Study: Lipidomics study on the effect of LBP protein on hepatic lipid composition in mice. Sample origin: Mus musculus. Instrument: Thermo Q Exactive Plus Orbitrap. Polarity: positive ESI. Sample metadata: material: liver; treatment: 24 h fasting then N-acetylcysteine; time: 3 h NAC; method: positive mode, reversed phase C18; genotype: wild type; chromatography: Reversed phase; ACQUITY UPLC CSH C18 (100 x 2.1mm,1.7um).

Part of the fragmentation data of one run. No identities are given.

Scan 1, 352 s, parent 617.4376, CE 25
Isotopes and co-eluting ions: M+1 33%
strong (>30%): 617.434
weak (<5%): 227.052 227.077 117.054 301.233 388.338 231.170 95.086 606.801

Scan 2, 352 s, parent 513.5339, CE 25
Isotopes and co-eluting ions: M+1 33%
strong (>30%): 284.294 256.263 513.534

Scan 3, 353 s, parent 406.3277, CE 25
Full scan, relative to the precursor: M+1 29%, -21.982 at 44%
strong (>30%): 406.327 360.322
medium (5-30%): 301.241
weak (<5%): 138.777 99.372 203.660

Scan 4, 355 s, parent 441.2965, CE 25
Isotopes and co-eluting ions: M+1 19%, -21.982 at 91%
strong (>30%): 441.295
weak (<5%): 129.138 367.368 315.155 119.085 90.977 301.225 156.188 117.116

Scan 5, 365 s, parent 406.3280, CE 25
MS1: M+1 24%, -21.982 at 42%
strong (>30%): 406.327 360.323
medium (5-30%): 301.221 270.823

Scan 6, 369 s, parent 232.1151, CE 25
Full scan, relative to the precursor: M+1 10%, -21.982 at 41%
strong (>30%): 232.115
weak (<5%): 77.112 79.044 104.115

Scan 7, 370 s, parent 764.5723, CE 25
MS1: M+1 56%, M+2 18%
strong (>30%): 102.128
medium (5-30%): 623.505 184.073 491.367 339.286
weak (<5%): 81.070 229.881 91.069 95.086 97.936 105.094 78.088

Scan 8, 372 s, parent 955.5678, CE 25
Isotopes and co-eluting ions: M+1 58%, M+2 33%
strong (>30%): 955.560
medium (5-30%): 301.235
weak (<5%): 846.834 278.009

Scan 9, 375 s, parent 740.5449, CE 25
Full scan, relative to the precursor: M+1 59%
strong (>30%): 88.112
weak (<5%): 599.504 119.085 306.276

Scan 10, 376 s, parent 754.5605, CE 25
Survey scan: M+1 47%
strong (>30%): 102.128
weak (<5%): 184.073 119.086 101.108

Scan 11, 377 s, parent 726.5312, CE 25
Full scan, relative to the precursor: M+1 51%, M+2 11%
strong (>30%): 184.073
medium (5-30%): 119.086
weak (<5%): 385.292 229.805 239.236 301.225 86.097 125.000 102.128 97.039

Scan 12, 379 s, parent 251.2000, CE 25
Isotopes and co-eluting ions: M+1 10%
strong (>30%): 251.199 121.101 215.178 233.190
medium (5-30%): 95.085 81.070 107.085 99.081 98.984 149.096 93.070 109.101 241.988 113.096 133.101 159.118 119.085 135.080 149.132 147.116 121.064 123.117 127.111 233.152 135.116 191.179 79.055

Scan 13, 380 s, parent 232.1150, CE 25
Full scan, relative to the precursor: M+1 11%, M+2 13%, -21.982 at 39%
strong (>30%): 232.115
weak (<5%): 232.059 232.169 232.159

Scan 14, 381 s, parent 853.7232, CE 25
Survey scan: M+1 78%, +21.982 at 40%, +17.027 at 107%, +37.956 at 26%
strong (>30%): 853.724
medium (5-30%): 184.073 597.484 301.211 575.504
weak (<5%): 94.856 110.945 721.234 816.772

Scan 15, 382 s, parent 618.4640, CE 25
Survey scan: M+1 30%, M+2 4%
strong (>30%): 102.128
weak (<5%): 301.225 600.460 464.041 169.146 192.946

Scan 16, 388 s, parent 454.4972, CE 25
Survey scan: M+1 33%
strong (>30%): 454.497
weak (<5%): 313.272 301.232 85.029 102.127

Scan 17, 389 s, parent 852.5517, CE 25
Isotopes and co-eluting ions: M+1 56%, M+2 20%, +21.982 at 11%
strong (>30%): 184.073
medium (5-30%): 86.097
weak (<5%): 852.546 125.000

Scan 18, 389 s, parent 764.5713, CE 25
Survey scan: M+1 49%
strong (>30%): 102.128
medium (5-30%): 184.073 623.504 282.278 301.226 491.372
weak (<5%): 385.272 467.370 339.286 241.883 465.350 88.112 81.070 370.025 621.170 238.742 99.100 366.965

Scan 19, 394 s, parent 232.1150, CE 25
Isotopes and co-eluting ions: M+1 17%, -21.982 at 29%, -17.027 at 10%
strong (>30%): 232.115
weak (<5%): 211.928

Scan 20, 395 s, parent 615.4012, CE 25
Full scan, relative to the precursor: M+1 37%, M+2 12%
strong (>30%): 615.397 89.060
medium (5-30%): 301.211 133.085 197.226 301.245 329.401 371.732 534.570 421.798 219.032

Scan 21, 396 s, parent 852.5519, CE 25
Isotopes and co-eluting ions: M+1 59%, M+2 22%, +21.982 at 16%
strong (>30%): 184.073
weak (<5%): 86.097 852.546 125.000 579.530

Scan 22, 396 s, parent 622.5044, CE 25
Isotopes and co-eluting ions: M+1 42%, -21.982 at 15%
strong (>30%): 301.235 100.026

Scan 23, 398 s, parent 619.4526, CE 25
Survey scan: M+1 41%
strong (>30%): 619.453
weak (<5%): 229.224 259.282 614.040 144.921

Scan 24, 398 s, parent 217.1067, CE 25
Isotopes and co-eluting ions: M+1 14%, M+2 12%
strong (>30%): 217.105 173.080 155.070 111.044
medium (5-30%): 80.948 129.054 89.060 101.059 199.095
weak (<5%): 83.049 147.116 85.065

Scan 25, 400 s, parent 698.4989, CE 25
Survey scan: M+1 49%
strong (>30%): 119.085
medium (5-30%): 653.440
weak (<5%): 129.054 385.294 135.080 111.044 91.055 133.065 519.366 239.237

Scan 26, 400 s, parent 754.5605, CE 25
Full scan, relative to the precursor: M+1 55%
strong (>30%): 102.128
medium (5-30%): 184.073
weak (<5%): 119.086 101.108 185.077

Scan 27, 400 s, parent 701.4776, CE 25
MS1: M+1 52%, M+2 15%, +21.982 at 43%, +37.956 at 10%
strong (>30%): 211.086 183.091 253.133
medium (5-30%): 119.086 227.154 120.089 431.342
weak (<5%): 701.476 437.232 210.078 449.352 184.099 121.093 253.163 185.107 656.446

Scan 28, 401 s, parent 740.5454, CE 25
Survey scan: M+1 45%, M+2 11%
strong (>30%): 88.112
weak (<5%): 119.086

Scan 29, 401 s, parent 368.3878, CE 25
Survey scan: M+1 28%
strong (>30%): 368.387
weak (<5%): 301.241 92.094 284.293 200.199 255.167 299.321

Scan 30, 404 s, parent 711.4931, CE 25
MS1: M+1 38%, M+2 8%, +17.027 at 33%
strong (>30%): 119.085 226.807 102.128 184.072 236.124 301.245 459.487 419.651 121.981

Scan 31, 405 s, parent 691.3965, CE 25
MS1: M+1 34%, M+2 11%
strong (>30%): 691.396
medium (5-30%): 184.073
weak (<5%): 301.222 172.856 172.842 328.118 447.175

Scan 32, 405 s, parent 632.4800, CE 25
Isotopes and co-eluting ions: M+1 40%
strong (>30%): 102.128
weak (<5%): 301.240 264.267 632.480

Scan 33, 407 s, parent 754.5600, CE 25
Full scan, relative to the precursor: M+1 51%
strong (>30%): 102.128
weak (<5%): 119.085 184.073 101.108

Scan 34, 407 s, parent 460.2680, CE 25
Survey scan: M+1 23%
strong (>30%): 119.085
medium (5-30%): 135.080 415.210 301.229
weak (<5%): 147.065 281.138 313.272 129.054 168.060 290.680 101.108

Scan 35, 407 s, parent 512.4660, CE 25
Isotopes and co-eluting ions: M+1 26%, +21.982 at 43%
strong (>30%): 512.460 85.029
medium (5-30%): 256.263 283.262 453.393 133.086
weak (<5%): 89.060 327.199 128.112 91.965 230.087

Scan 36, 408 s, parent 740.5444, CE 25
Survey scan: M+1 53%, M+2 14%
strong (>30%): 88.112
weak (<5%): 119.086 184.073

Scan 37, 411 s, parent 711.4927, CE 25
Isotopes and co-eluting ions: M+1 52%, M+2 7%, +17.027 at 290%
strong (>30%): 570.456 102.128 228.805 184.074 333.107 469.818 228.827 183.860 402.325 116.980 134.972

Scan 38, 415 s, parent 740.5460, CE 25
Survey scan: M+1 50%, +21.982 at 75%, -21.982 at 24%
strong (>30%): 88.112
medium (5-30%): 184.073
weak (<5%): 301.221 119.086 599.498 557.466 681.468 313.273 467.371 168.047 551.502 499.491 426.251

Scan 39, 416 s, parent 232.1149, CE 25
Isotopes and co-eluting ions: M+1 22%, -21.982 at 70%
strong (>30%): 232.115
weak (<5%): 227.245 173.079 227.269

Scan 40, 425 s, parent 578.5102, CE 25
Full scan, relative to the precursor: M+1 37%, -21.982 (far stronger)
strong (>30%): 578.511 300.289
weak (<5%): 226.992 301.243 121.101 301.212
